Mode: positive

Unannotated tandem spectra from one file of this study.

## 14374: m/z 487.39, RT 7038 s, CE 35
m/z (Th),norm. int.
200.14,6626
318.33,3618
352.44,496
353.15,622
371.08,409
397.05,467
411.16,10000
419.66,523
425.28,1418
427.41,768
445.38,675
469.01,2124
470.50,406

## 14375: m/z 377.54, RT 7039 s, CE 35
m/z (Th),norm. int.
243.05,3398
247.36,2737
258.92,3022
270.44,3276
284.63,4131
289.71,4897
294.04,3240
300.87,3733
303.81,2725
306.25,2664
310.07,10000
317.24,5098
319.01,3164
321.05,5005
322.27,3879
325.75,2842
331.93,4133
333.00,8076
334.03,4231
335.11,3135
336.13,6997
340.02,3376
350.16,4092
352.26,3069
354.01,9766
355.03,2883
359.32,4824
371.96,2820

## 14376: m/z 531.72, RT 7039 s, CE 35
m/z (Th),norm. int.
234.99,2040
237.17,403
243.16,459
260.94,400
307.10,1423
335.10,534
396.23,912
397.18,2489
411.17,2119
468.30,651
469.14,749
471.15,10000
472.48,768
489.38,480
503.44,465
513.24,1034
514.07,1030

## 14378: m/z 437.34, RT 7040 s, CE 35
m/z (Th),norm. int.
303.09,10000
304.19,628
377.25,684

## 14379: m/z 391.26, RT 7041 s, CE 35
m/z (Th),norm. int.
241.23,1481
297.31,885
301.00,1626
311.19,1223
311.82,1074
318.79,2764
324.29,2590
328.50,1068
331.04,1951
332.26,2932
335.12,2332
345.81,1165
347.00,2346
347.86,1586
348.83,2402
350.10,1243
351.15,2445
363.01,3508
363.88,1055
372.14,1129
372.85,3706
373.74,2391
376.05,1737
381.36,2423
382.08,2065
382.91,924
384.19,1080
390.87,10000

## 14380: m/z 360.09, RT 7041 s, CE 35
m/z (Th),norm. int.
154.04,1940
210.31,1981
225.90,1925
234.04,5776
261.63,2620
266.09,1780
270.26,4133
281.94,1897
284.27,3706
285.08,2454
286.98,2092
288.08,7266
301.09,6162
301.94,1757
303.23,2405
315.96,5859
316.96,4204
319.92,2588
331.82,3054
334.80,1827
336.63,1709
342.11,10000
345.20,2783
348.47,2079
349.98,4504
350.99,4590
355.56,2664
359.90,6895

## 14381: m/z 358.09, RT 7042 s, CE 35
m/z (Th),norm. int.
173.01,10000
224.08,1170
235.11,1418
236.94,1225
242.24,1393
253.99,1733
270.01,2957
274.57,1505
284.07,1239
285.93,3083
286.91,2135
299.12,2357
300.19,3572
301.26,1932
302.28,2781
303.97,1517
314.24,1554
314.96,1168
315.91,1470
334.47,5386
335.93,1208
338.19,1195
339.30,4104
340.23,4260
348.23,2690
352.62,1116
355.42,1586
357.84,8984

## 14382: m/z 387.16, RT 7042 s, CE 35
m/z (Th),norm. int.
204.94,1276
270.17,1938
298.74,505
313.63,522
319.71,969
327.26,833
329.03,500
331.19,10000
342.90,594
344.30,546
345.14,673
360.90,1032
363.72,425
368.35,724
369.11,2520
370.20,612
376.79,588
377.99,452
386.78,1272

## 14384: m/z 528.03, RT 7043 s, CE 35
m/z (Th),norm. int.
259.82,504
334.06,646
361.99,589
381.86,598
392.97,770
394.03,4253
438.09,511
467.15,658
468.18,10000
509.28,629

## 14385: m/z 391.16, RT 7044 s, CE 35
m/z (Th),norm. int.
263.12,2534
265.16,2666
274.03,2059
278.85,1884
284.81,2573
296.95,4285
308.42,1848
309.25,3894
315.17,1801
321.21,1658
331.54,1497
332.28,2111
332.96,1797
335.30,1619
335.90,1990
346.98,4473
347.90,2185
349.21,2131
351.10,1567
352.55,1495
363.24,4612
367.74,4563
372.29,7139
373.18,10000
373.89,2480
375.93,4766
379.90,1542
391.10,4775

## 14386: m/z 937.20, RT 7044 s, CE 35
m/z (Th),norm. int.
590.64,584
620.47,1130
666.05,614
667.57,564
714.72,563
728.27,567
731.34,594
742.14,589
747.25,2195
758.44,643
779.87,2729
780.59,626
783.53,587
789.00,538
843.80,774
853.25,1172
857.09,556
858.44,1057
861.81,1577
865.50,1311
913.98,1098
917.50,1512
918.49,534
919.50,1830
921.49,4900
922.29,701
923.45,10000
925.74,599

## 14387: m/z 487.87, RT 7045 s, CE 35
m/z (Th),norm. int.
139.98,497
200.00,6514
318.27,2883
352.36,411
411.21,10000
412.06,550
420.31,439
423.03,634
425.32,1364
426.98,640
446.21,714
469.15,3391
470.10,812
470.70,545
475.78,536
478.28,480

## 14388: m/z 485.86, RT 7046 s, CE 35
m/z (Th),norm. int.
281.06,2664
303.28,4426
316.11,2512
317.88,1643
338.16,1688
340.39,1913
349.73,1702
352.02,2488
358.63,1914
364.00,1586
364.96,3545
368.42,1853
396.03,2087
412.13,2418
425.25,5176
428.98,1737
429.87,1807
441.04,4136
457.90,2805
465.43,2312
467.35,10000
468.18,8174
469.33,2318
471.22,6074
473.88,2659
476.54,3354
477.84,3635
485.89,2932

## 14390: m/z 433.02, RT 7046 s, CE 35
m/z (Th),norm. int.
177.10,1809
270.54,3962
289.03,3005
298.51,2279
306.15,2747
315.81,1562
320.95,3418
322.77,3772
343.05,3008
344.59,4844
359.20,2184
361.90,3262
362.68,5654
363.77,3809
366.28,3845
375.96,2411
385.98,4783
387.83,1757
389.10,3140
405.03,2025
406.54,1816
414.55,10000
415.27,7227
416.17,1805
416.87,3428
422.73,1461
428.59,1472
432.88,7285

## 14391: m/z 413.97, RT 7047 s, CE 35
m/z (Th),norm. int.
132.78,1543
134.79,1077
279.02,10000
289.86,812
301.20,3406
322.09,651
326.02,614
339.73,1620
349.42,656
351.92,629
354.36,698
355.44,1028
357.84,1186
368.85,1276
369.84,1370
370.79,1653
372.03,1026
373.00,611
375.66,1737
386.20,658
388.11,1471
389.00,862
395.02,2172
396.17,2856
398.78,656
402.01,831
403.78,760
413.99,1526

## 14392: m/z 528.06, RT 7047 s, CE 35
m/z (Th),norm. int.
259.97,690
324.10,709
333.89,913
382.04,933
384.06,1005
393.99,4907
453.12,488
467.42,1135
468.17,10000
486.06,470
509.57,492
518.17,762

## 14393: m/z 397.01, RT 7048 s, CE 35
m/z (Th),norm. int.
118.97,10000
199.02,586
263.04,2537
269.16,1130
277.24,1053
277.97,1244
304.00,653
320.45,550
321.84,1860
322.54,581
326.95,524
336.20,1351
338.16,706
339.55,1215
340.26,938
352.71,823
353.96,778
355.48,408
368.75,718
370.05,730
373.17,619
378.20,960
379.33,1482
385.25,1085
387.46,705
397.08,534

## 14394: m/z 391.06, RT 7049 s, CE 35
m/z (Th),norm. int.
243.17,2642
245.74,3259
251.05,2113
270.31,10000
273.83,2554
297.23,2664
308.61,2069
310.67,3240
311.68,2537
317.97,4766
319.33,2715
323.85,2571
345.97,3931
346.91,4246
348.03,2810
349.11,3076
349.93,4355
362.47,4187
363.19,2766
372.31,9824
373.37,4412
374.04,3135
380.78,2362
381.67,2141
383.16,5029
385.53,2410
389.34,3364
391.16,5312

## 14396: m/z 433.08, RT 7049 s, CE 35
m/z (Th),norm. int.
170.88,2715
209.01,2417
229.16,2253
279.32,2218
320.88,5161
322.08,2366
323.03,10000
325.15,2058
341.68,2930
342.86,2612
349.22,2052
358.41,2266
359.30,2603
360.76,3931
361.88,2335
363.83,2495
365.75,3848
373.98,2064
389.03,3440
390.54,2231
406.75,3723
414.23,2131
415.50,7124
416.34,4753
420.68,2166
423.79,8359
430.12,3569
432.78,3259

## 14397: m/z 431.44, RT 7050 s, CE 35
m/z (Th),norm. int.
208.90,1216
210.99,688
211.97,448
278.24,457
305.36,856
311.24,885
317.74,524
318.92,1410
320.82,6753
339.00,677
343.16,6421
357.28,680
359.08,1749
360.77,10000
363.62,760
369.40,725
371.22,502
374.64,415
386.02,527
387.00,602
403.05,1329
403.85,616
404.76,1304
405.87,874
407.52,991
413.18,2461
414.16,1396
415.04,836

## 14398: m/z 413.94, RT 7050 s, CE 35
m/z (Th),norm. int.
132.84,1241
170.90,562
254.77,874
279.20,10000
291.73,626
300.04,665
301.13,3689
302.39,606
325.37,671
339.28,695
339.99,1466
341.57,556
342.39,582
345.56,673
346.22,626
354.46,788
357.84,1447
360.80,562
370.10,1400
370.99,832
371.92,692
386.09,792
387.74,854
395.26,2671
396.27,3582
402.23,1172
404.25,862
414.24,1400

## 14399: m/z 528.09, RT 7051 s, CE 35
m/z (Th),norm. int.
259.75,780
324.15,502
334.05,1031
381.97,831
383.83,688
393.30,1026
394.05,5972
467.31,513
468.25,10000
509.29,451
510.25,691
518.56,523

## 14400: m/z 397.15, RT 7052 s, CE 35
m/z (Th),norm. int.
118.97,10000
199.22,619
247.01,414
263.11,2532
266.19,406
277.29,463
321.88,464
329.92,842
336.08,875
340.70,589
352.89,772
353.90,805
355.82,435
369.17,446
378.90,1681
379.67,426
388.04,401
396.92,1757

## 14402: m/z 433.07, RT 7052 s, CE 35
m/z (Th),norm. int.
216.75,2321
239.04,2001
291.18,2229
300.35,3188
305.16,2693
306.04,2500
307.21,1958
314.97,2717
318.86,3015
320.78,10000
356.59,3745
358.84,2749
360.82,1886
362.77,2284
365.28,2158
366.42,6450
371.31,3499
372.02,3171
388.06,4304
390.17,2886
409.46,2576
414.39,3713
415.71,8081
417.53,2341
418.69,3938
422.93,2202
423.90,4221
433.07,6699

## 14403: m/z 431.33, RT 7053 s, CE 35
m/z (Th),norm. int.
208.74,2072
289.06,742
305.09,862
308.99,854
318.90,3230
320.76,7964
323.49,779
341.11,2301
343.19,3599
348.40,908
354.89,1179
358.46,1703
359.16,659
360.04,3088
360.73,10000
364.32,932
368.82,775
375.19,641
387.01,946
388.55,1896
389.26,788
390.26,1120
404.80,1169
405.83,874
411.93,855
413.25,2932
419.10,2054
428.58,1076

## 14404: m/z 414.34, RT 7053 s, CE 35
m/z (Th),norm. int.
132.95,1836
158.89,3188
295.13,1914
327.06,3501
330.52,1680
339.59,1833
341.05,2249
343.89,1672
344.74,9346
357.74,9248
358.91,1907
369.11,5215
370.02,3274
370.93,5635
375.84,2371
385.33,1862
386.88,3049
387.99,2288
388.95,2219
390.82,2284
391.90,3425
393.68,2991
396.26,10000
397.22,2861
399.35,2834
403.60,2191
405.47,2354
414.12,5615

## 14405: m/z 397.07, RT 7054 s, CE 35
m/z (Th),norm. int.
116.89,549
118.99,10000
199.14,614
263.12,1180
277.18,1432
321.99,782
331.22,451
336.35,887
340.14,588
341.15,405
353.14,656
354.23,641
368.83,427
378.50,983
379.28,713
390.10,732
397.02,440

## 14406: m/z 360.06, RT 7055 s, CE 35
m/z (Th),norm. int.
118.98,1648
218.99,1917
234.03,8652
238.13,1744
271.79,2355
273.90,1681
283.56,4482
284.28,2129
285.99,1989
287.38,2120
288.65,2520
292.74,2075
301.61,4753
302.69,3450
304.35,4236
305.16,1660
307.95,1674
314.08,2998
316.01,10000
317.45,4209
331.80,3105
336.64,2112
341.22,5879
342.16,8491
348.05,3066
349.83,3728
350.75,3169
359.67,7275

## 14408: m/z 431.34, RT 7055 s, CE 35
m/z (Th),norm. int.
208.61,1158
280.63,982
305.21,1577
311.37,787
314.80,929
316.06,732
316.81,1306
319.06,2966
320.85,10000
321.92,725
341.18,2749
342.04,943
343.10,4924
345.30,1201
350.17,1074
358.76,3679
360.52,9497
373.17,2104
385.84,1833
389.62,1212
391.17,804
403.56,1285
404.30,1085
413.12,6538
416.17,1144
420.00,1180
423.06,1598
431.31,919

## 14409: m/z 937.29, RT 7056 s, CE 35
m/z (Th),norm. int.
449.85,416
620.30,511
711.04,487
735.96,756
778.07,534
780.64,1029
783.20,1008
788.77,839
799.03,617
805.21,945
846.83,1350
861.11,812
876.41,673
916.98,470
919.46,10000
920.49,2114
921.44,3027
923.59,2842
924.57,721
925.73,674

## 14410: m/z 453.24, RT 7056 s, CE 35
m/z (Th),norm. int.
313.07,1075
319.25,1375
326.31,1227
330.01,1528
363.24,3188
363.99,3184
365.27,1137
367.30,1073
378.51,1750
379.12,1182
380.89,1453
382.03,1205
385.36,2583
386.06,1153
388.24,1295
394.01,1729
396.30,2306
397.22,3887
398.26,1921
409.34,1890
426.39,1121
429.66,1990
435.16,10000
442.10,1171
443.88,1294
447.46,1393
449.33,1085
452.99,4390

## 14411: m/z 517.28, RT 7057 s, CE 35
m/z (Th),norm. int.
162.74,2090
180.92,1932
190.88,3713
205.14,1313
208.93,6025
218.98,2617
234.91,3394
237.02,1182
248.93,2323
250.87,2096
252.79,1172
261.08,3269
263.08,1842
264.96,2507
275.03,1197
277.00,4460
293.13,5059
306.98,3330
319.13,7241
321.19,1270
335.13,3826
337.16,10000
383.24,6528
441.26,1492
453.19,5454
470.96,1340
499.27,2727
502.16,1862

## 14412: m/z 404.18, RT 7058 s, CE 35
m/z (Th),norm. int.
251.95,2112
255.22,2612
256.40,1687
270.12,3250
277.91,2732
287.93,3486
293.79,1796
315.36,1918
331.75,3018
333.02,1891
335.06,1644
337.26,4785
340.22,2585
346.36,2491
347.82,2937
349.01,2920
351.08,2056
360.20,3496
360.89,2507
362.86,2089
378.00,2981
379.92,2632
380.86,3303
384.15,4614
385.34,6211
386.14,10000
395.22,4304
403.85,9219

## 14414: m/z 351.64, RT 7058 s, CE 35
m/z (Th),norm. int.
261.01,1039
265.98,1019
272.83,2421
274.19,3506
275.00,3840
275.95,1780
277.13,1155
278.51,1656
279.46,1525
282.16,1674
288.23,1085
291.06,1956
292.92,1765
293.86,2457
295.14,1025
306.92,2864
307.95,1942
308.95,2384
310.18,4521
313.34,986
323.22,1520
324.98,1365
325.86,1090
327.68,8423
333.12,10000
334.12,1644
342.27,1875
351.63,1443

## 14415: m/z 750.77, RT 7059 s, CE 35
m/z (Th),norm. int.
240.18,1262
315.21,1626
353.24,2498
354.27,1476
371.32,1174
388.28,1204
422.12,1915
440.38,2744
450.23,2474
457.36,1187
467.28,3770
468.40,5811
475.45,6875
476.58,1074
485.34,7427
486.33,1078
508.68,2053
565.47,6030
566.11,1558
622.14,3799
661.34,6089
662.35,1597
665.39,10000
666.15,5347
732.97,5542
733.83,1798
734.47,1304
738.47,3379

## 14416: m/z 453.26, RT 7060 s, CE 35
m/z (Th),norm. int.
274.97,2539
292.94,1573
303.06,3875
307.04,1548
333.76,5469
341.33,1713
349.16,2206
363.75,1876
379.46,2074
380.17,1974
381.68,2207
385.96,2061
392.84,2896
396.26,3650
397.29,8633
398.27,3171
408.74,4258
409.73,3398
410.94,1804
425.11,1970
426.88,2158
429.98,1581
432.46,1725
435.15,10000
443.64,5059
448.08,1840
450.55,1548
452.90,5190

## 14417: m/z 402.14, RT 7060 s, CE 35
m/z (Th),norm. int.
217.21,1395
218.96,8579
259.96,861
270.38,3027
275.06,990
284.56,1470
291.41,997
299.08,963
309.11,1099
310.52,1148
316.31,959
328.45,869
335.33,1208
336.20,852
341.32,2155
342.34,1194
346.27,883
357.16,1261
377.09,1689
378.87,1642
383.35,10000
384.34,3896
386.04,1107
387.10,4490
392.65,2729
395.96,3899
398.29,840
399.53,2307

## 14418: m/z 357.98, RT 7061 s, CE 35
m/z (Th),norm. int.
173.06,10000
176.05,1122
252.09,892
268.09,947
269.98,1122
285.96,2051
286.84,3760
287.83,2363
297.13,1111
299.35,1667
301.18,1345
302.20,3640
314.02,2166
314.93,3313
316.03,951
329.72,927
334.71,1875
339.17,2627
340.13,3982
342.36,4065
345.87,1475
347.91,957
348.97,2357
351.92,1020
352.79,1698
354.48,1466
355.96,1158
357.96,2681

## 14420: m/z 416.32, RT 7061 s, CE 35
m/z (Th),norm. int.
118.85,10000
119.95,2888
126.80,1165
132.88,1643
150.94,469
246.97,616
258.99,529
277.00,1449
278.01,460
279.09,458
295.02,3010
296.15,1265
398.06,501

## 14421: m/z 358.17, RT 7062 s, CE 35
m/z (Th),norm. int.
173.06,10000
174.11,2330
231.04,4460
246.00,2445
247.90,3035
270.21,4983
283.93,6616
286.00,3596
287.24,4631
288.04,2842
290.63,2152
291.28,2125
294.91,2964
298.95,5757
302.21,7017
304.89,2080
313.21,4431
314.21,2649
316.25,7632
317.43,2083
332.03,4373
334.33,2854
334.95,4402
340.32,2465
342.34,3699
347.85,3196
354.65,3279
358.44,5840

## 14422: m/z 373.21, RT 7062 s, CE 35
m/z (Th),norm. int.
187.20,1953
202.75,1927
246.02,5913
282.85,6094
285.10,2588
298.84,1814
300.24,3608
300.94,4331
301.96,1932
303.46,2515
308.89,1820
313.11,1924
315.03,6357
317.25,2671
328.97,1703
330.99,1750
332.08,6763
334.41,2017
347.56,2073
349.80,3193
352.68,2769
353.29,2080
354.46,2457
355.33,10000
357.21,3313
358.24,1969
362.71,3872
364.11,5269

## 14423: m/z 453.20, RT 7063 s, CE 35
m/z (Th),norm. int.
285.64,4614
307.22,2145
315.23,1583
317.30,2134
319.16,4373
320.17,1758
363.90,3303
377.54,2920
379.23,2045
381.27,1747
384.83,1576
390.02,2286
391.24,2335
393.20,3203
395.57,3579
396.90,9116
397.55,2622
408.58,4121
409.23,4031
410.06,1680
411.73,2073
426.77,3994
428.05,2296
429.45,1588
434.30,1968
435.33,8232
444.40,2008
453.47,10000

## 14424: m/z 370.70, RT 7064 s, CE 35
m/z (Th),norm. int.
225.17,1765
261.76,1532
284.20,1367
290.24,3772
295.76,2163
296.93,2664
298.03,4585
299.21,1732
304.39,1542
308.76,1414
310.31,5454
311.14,1968
313.91,2512
314.92,2959
325.42,3005
326.17,2175
327.15,2830
328.04,5859
329.34,3613
341.42,3650
343.65,2274
347.71,2057
352.23,10000
353.24,4136
358.89,1570
361.92,2839
368.00,1606
370.95,2671

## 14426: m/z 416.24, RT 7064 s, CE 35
m/z (Th),norm. int.
118.90,10000
126.89,1171
133.02,1492
150.98,549
246.96,847
259.06,511
276.96,1788
279.11,630
295.15,4211

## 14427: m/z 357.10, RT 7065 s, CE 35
m/z (Th),norm. int.
173.18,769
182.90,556
266.99,848
268.03,1442
269.13,1312
270.23,1428
281.44,501
284.28,672
285.06,1487
286.01,1626
287.04,10000
289.92,643
294.03,595
299.00,521
301.37,1179
304.24,496
313.42,695
328.55,631
329.52,848
332.86,724
338.96,1810
340.94,1085
344.96,994
347.77,591
349.63,696
351.26,1293
354.57,1418
356.92,3525

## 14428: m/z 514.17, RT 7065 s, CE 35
m/z (Th),norm. int.
199.92,575
205.93,2115
245.91,578
248.01,1594
259.98,950
261.01,435
262.14,565
274.04,2671
277.99,577
286.09,424
290.17,694
304.08,1661
321.84,493
324.24,423
332.21,446
333.98,4236
348.05,534
379.92,10000
381.97,984
438.03,534
468.17,865

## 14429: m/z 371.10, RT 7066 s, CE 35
m/z (Th),norm. int.
151.17,1367
167.88,1770
184.88,1890
241.07,3079
255.11,1516
258.91,1802
282.79,2416
296.29,8047
296.93,2141
301.02,3120
311.21,2517
314.02,1852
314.99,2267
315.76,1979
326.53,2313
327.49,2430
328.55,1737
329.54,2397
343.76,2173
345.86,1821
349.18,2590
353.08,10000
354.98,1906
357.08,2673
361.06,1952
362.79,1697
365.63,4424
370.91,8193

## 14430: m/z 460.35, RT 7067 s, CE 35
m/z (Th),norm. int.
227.92,675
239.85,677
260.17,644
266.30,642
298.07,610
340.72,1425
341.40,1181
345.27,1570
368.13,789
372.26,984
377.92,3047
378.87,1556
386.18,593
388.52,518
392.81,1975
396.49,812
397.37,590
402.50,1650
404.19,1204
413.64,585
415.32,10000
432.05,1124
432.71,704
436.58,927
441.78,1290
442.62,917
450.95,3394
456.02,801

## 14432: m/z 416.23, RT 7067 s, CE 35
m/z (Th),norm. int.
118.86,10000
126.90,1147
132.95,1589
151.02,438
247.04,923
259.04,464
276.98,1820
279.15,667
295.11,4495

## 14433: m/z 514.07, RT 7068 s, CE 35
m/z (Th),norm. int.
199.86,643
205.91,2795
245.95,514
248.03,2047
249.88,557
260.06,1273
261.04,875
261.91,721
274.13,3672
278.11,535
286.07,914
290.03,1002
301.89,567
303.99,1809
316.21,709
324.18,852
332.16,625
333.98,4539
348.03,646
369.78,773
379.16,1169
379.95,10000
381.89,792
438.17,496
453.24,1265
468.14,1523
494.93,635
496.15,758

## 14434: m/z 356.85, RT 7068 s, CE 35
m/z (Th),norm. int.
240.09,466
263.16,443
266.34,448
267.05,1810
267.99,1603
268.97,1979
270.03,1107
271.03,535
274.08,432
279.95,529
284.98,6143
285.87,10000
286.88,6846
288.05,617
296.12,2262
298.28,992
301.02,1008
313.15,864
315.12,613
328.31,697
329.44,457
332.29,777
338.23,2220
339.13,1042
340.27,747
341.29,514
353.54,565
356.93,1555
